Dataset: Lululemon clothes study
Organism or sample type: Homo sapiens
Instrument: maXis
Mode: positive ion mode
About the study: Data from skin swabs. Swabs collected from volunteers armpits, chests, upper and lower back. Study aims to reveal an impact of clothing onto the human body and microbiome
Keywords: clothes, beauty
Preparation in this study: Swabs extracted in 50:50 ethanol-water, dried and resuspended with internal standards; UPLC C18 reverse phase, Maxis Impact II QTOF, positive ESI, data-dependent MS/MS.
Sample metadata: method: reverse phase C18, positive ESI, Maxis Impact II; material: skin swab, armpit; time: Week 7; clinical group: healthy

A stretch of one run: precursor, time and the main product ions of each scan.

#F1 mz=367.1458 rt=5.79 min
166.124 [283]
205.193 [315]
225.149 [315]
230.075 [326]
230.145 [391]
243.161 [696]
253.190 [315]
261.171 [793]
262.174 [348]
269.086 [326]
269.176 [424]
287.191 [1000]
288.187 [283]
291.201 [304]
305.196 [489]
307.664 [283]
321.167 [293]
349.734 [293]
350.163 [413]
365.132 [641]
365.260 [652]
367.145 [772]

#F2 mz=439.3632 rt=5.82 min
95.083 [394]
113.094 [423]
137.056 [394]
159.118 [310]
163.148 [437]
191.070 [324]
198.143 [437]
201.058 [310]
210.782 [352]
219.227 [465]
237.229 [408]
277.146 [394]
293.182 [338]
295.140 [324]
314.253 [437]
340.699 [338]
342.028 [479]
368.168 [423]
393.227 [380]
407.267 [394]
437.234 [324]
439.358 [1000]

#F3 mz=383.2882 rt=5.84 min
85.027 [262]
85.062 [515]
101.071 [330]
129.065 [272]
130.050 [544]
147.077 [583]
163.153 [291]
164.151 [282]
237.221 [466]
241.151 [388]
242.141 [321]
243.154 [291]
269.181 [447]
287.190 [680]
305.092 [456]
305.195 [592]
323.207 [291]
327.267 [291]
340.144 [340]
366.269 [418]
367.145 [1000]
368.145 [272]

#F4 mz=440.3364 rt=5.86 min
85.029 [46]
97.101 [58]
109.102 [46]
115.109 [55]
121.105 [47]
135.116 [46]
137.133 [57]
149.138 [73]
162.113 [86]
167.101 [44]
200.155 [49]
219.217 [51]
238.211 [49]
258.046 [47]
280.208 [47]
341.663 [58]
342.926 [46]
349.135 [47]
396.242 [49]
397.209 [44]
438.766 [47]
440.335 [1000]

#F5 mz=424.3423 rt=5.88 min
85.028 [68]
86.032 [65]
111.118 [45]
119.084 [45]
133.100 [42]
144.103 [42]
145.107 [43]
151.112 [49]
184.053 [42]
203.053 [49]
219.211 [57]
345.194 [41]
372.079 [41]
387.147 [77]
389.193 [45]
405.094 [73]
405.160 [104]
406.166 [46]
407.156 [43]
414.216 [49]
422.328 [58]
424.340 [1000]

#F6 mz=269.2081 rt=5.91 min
109.100 [210]
129.047 [202]
163.114 [177]
213.171 [302]
217.067 [151]
231.079 [143]
241.190 [244]
247.067 [185]
253.219 [210]
269.207 [1000]

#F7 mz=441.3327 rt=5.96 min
107.083 [261]
109.106 [369]
129.067 [306]
130.050 [342]
130.074 [234]
147.074 [504]
158.095 [360]
191.145 [333]
259.218 [261]
277.255 [252]
301.150 [369]
312.286 [279]
383.151 [333]
394.298 [252]
401.147 [288]
406.170 [252]
406.304 [243]
418.940 [297]
423.321 [739]
438.208 [270]
439.305 [333]
441.327 [1000]

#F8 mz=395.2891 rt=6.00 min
83.083 [479]
85.027 [690]
91.051 [465]
97.102 [943]
121.107 [507]
123.081 [437]
129.064 [760]
159.113 [423]
167.139 [465]
190.171 [423]
239.199 [451]
259.124 [451]
297.242 [592]
298.677 [451]
305.204 [423]
339.236 [451]
342.712 [549]
359.684 [451]
360.266 [423]
393.257 [802]
393.349 [493]
395.285 [1000]

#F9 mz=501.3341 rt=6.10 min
98.105 [167]
137.131 [157]
144.008 [147]
162.021 [372]
171.021 [188]
179.027 [167]
193.159 [167]
216.156 [157]
227.146 [183]
305.284 [220]
363.281 [178]
364.292 [167]
371.142 [157]
391.168 [141]
408.291 [398]
419.230 [209]
423.246 [152]
480.572 [152]
483.326 [351]
483.515 [199]
484.303 [382]
501.333 [1000]

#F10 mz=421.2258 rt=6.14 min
107.046 [137]
109.098 [123]
123.088 [123]
133.102 [155]
203.172 [132]
221.061 [132]
227.975 [137]
296.036 [160]
317.175 [132]
321.146 [119]
341.267 [1000]
341.386 [146]
342.273 [758]
343.213 [114]
351.137 [142]
351.206 [114]
363.247 [146]
365.273 [160]
382.169 [187]
401.164 [283]
405.157 [132]
419.178 [173]

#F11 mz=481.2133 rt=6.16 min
185.116 [113]
225.150 [141]
233.071 [106]
237.020 [113]
241.149 [87]
243.166 [154]
244.161 [96]
250.040 [93]
261.175 [93]
275.100 [113]
277.172 [109]
331.215 [203]
350.233 [90]
375.242 [209]
393.246 [90]
399.236 [125]
401.269 [187]
419.270 [270]
420.272 [164]
463.302 [93]
479.355 [90]
481.212 [1000]

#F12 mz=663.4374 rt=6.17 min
95.085 [216]
100.022 [253]
109.100 [204]
121.103 [216]
135.113 [198]
145.063 [265]
147.124 [198]
168.137 [198]
173.066 [407]
269.190 [204]
295.234 [247]
339.153 [228]
340.165 [271]
345.161 [210]
349.181 [228]
372.183 [241]
488.247 [204]
616.335 [210]
628.387 [204]
645.436 [253]
661.424 [494]
663.440 [1000]
